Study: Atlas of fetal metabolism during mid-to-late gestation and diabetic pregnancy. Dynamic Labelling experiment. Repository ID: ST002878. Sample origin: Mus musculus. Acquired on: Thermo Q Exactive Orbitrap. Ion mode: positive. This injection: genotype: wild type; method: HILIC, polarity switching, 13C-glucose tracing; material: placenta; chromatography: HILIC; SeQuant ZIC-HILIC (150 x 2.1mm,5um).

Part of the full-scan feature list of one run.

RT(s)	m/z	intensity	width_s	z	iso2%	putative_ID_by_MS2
516	100.112	9.1e4	37	1	-
520	357.121	2.0e5	30	1	4
520	283.018	1.1e5	23	-	-
523	484.115	5.5e5	23	1	8
523	506.096	1.6e5	20	1	8
523	232.140	1.0e5	17	-	-
527	234.076	1.4e6	40	1	4
527	203.052	1.3e6	13	1	-
527	243.025	2.1e5	27	1	-
527	193.094	1.0e5	27	1	-
527	244.078	1.0e5	17	-	-
533	291.129	4.7e5	20	1	-	C10H19N4O6+
533	584.086	3.1e5	24	1	5
533	522.201	2.1e5	27	1	5
533	325.112	1.6e5	27	1	-
533	422.034	1.4e5	24	1	-
537	405.008	1.1e6	24	1	3	C9H15N2O12P2+
537	527.156	3.0e5	23	1	5
537	589.042	2.0e5	24	1	5
537	199.032	1.5e5	24	-	-
537	114.091	1.4e5	24	-	-
537	134.044	1.1e5	24	-	-
537	611.024	9.8e4	24	1	-
540	427.093	4.1e5	20	1	7
540	617.946	9.2e4	30	-	-
543	364.064	1.6e5	24	1	-
543	205.118	1.5e5	17	-	-
550	283.018	1.6e5	20	1	-
550	127.039	1.2e5	20	1	-
553	261.036	1.5e5	37	1	-
553	225.015	9.2e4	20	1	-
557	277.102	7.9e5	17	1	1	.gamma.-Glutamyl-L-glutamic Acid, C10H16N2O7 [M+H]+
560	508.001	1.8e6	20	1	3
560	529.983	3.1e5	20	1	3
560	551.965	1.1e5	20	1	-
560	148.060	9.2e4	20	-	-
564	79.022	1.5e5	304	-	-
564	114.091	1.5e5	27	-	-
564	192.050	1.1e5	20	-	-
567	709.789	1.7e5	27	-	-
567	684.253	1.6e5	27	1	10
567	828.086	1.4e5	24	1	-
567	136.061	1.3e5	61	1	-
567	621.316	1.2e5	24	-	-
567	621.441	1.2e5	31	-	-
567	827.919	1.0e5	27	3	-
567	621.567	9.5e4	27	-	-
567	828.420	9.2e4	24	-	-
571	709.932	2.3e5	31	-	-
571	710.075	2.1e5	27	-	-
571	689.208	2.0e5	24	1	8
571	710.218	1.6e5	27	-	-
571	710.361	9.1e4	31	-	-
574	250.050	2.7e5	20	1	8
574	128.953	1.8e5	47	-	-
574	193.094	9.6e4	17	-	-
577	123.055	1.3e5	30	1	-
584	248.076	1.7e5	20	-	-
584	187.000	1.5e5	23	-	-
587	212.094	1.2e7	165	1	5	C7H18NO4S+
587	205.154	2.3e5	17	1	-
587	88.076	1.1e5	58	-	-
591	613.157	5.8e6	17	1	9
591	307.082	2.2e6	17	2	-
591	635.139	1.0e6	17	1	10
591	171.112	6.9e5	130	1	-	C8H15N2O2+
591	242.641	5.8e5	20	2	-
591	104.071	1.8e5	191	1	-	C4H10NO2+
591	114.091	1.5e5	41	-	-
591	308.081	1.5e5	17	2	-
591	657.121	1.3e5	17	1	-
594	212.090	1.4e5	27	-	-
594	556.136	9.5e4	13	1	-
597	175.144	5.0e5	10	1	-
597	164.920	1.5e5	13	-	-
597	142.938	1.2e5	13	-	-
601	118.086	3.6e5	44	-	-
604	128.953	3.0e5	13	1	-
618	606.082	1.8e5	17	1	6
621	444.030	2.6e5	21	1	3
621	88.076	1.0e5	74	-	-
625	484.974	3.6e5	17	1	4
625	506.956	9.8e4	21	1	-
638	236.997	2.9e5	20	1	-
641	215.015	1.6e6	20	1	1
641	483.990	1.0e5	17	1	-
648	322.991	2.4e5	16	1	-	C6H13O11P2+
648	126.102	9.2e4	23	1	-
661	203.150	1.2e6	17	1	-	C8H19N4O2+
668	128.953	3.5e5	47	-	-
679	191.138	2.4e5	17	1	-
682	116.071	1.9e5	17	1	-
682	133.097	1.6e5	17	1	-
685	523.996	1.7e5	20	1	4
689	298.186	1.6e5	21	1	2
705	189.159	2.5e6	20	1	-	C9H21N2O2+
705	128.953	3.8e5	82	1	-
705	114.091	2.3e5	139	-	-
705	131.118	1.6e5	24	1	-
712	88.076	9.5e4	48	-	-
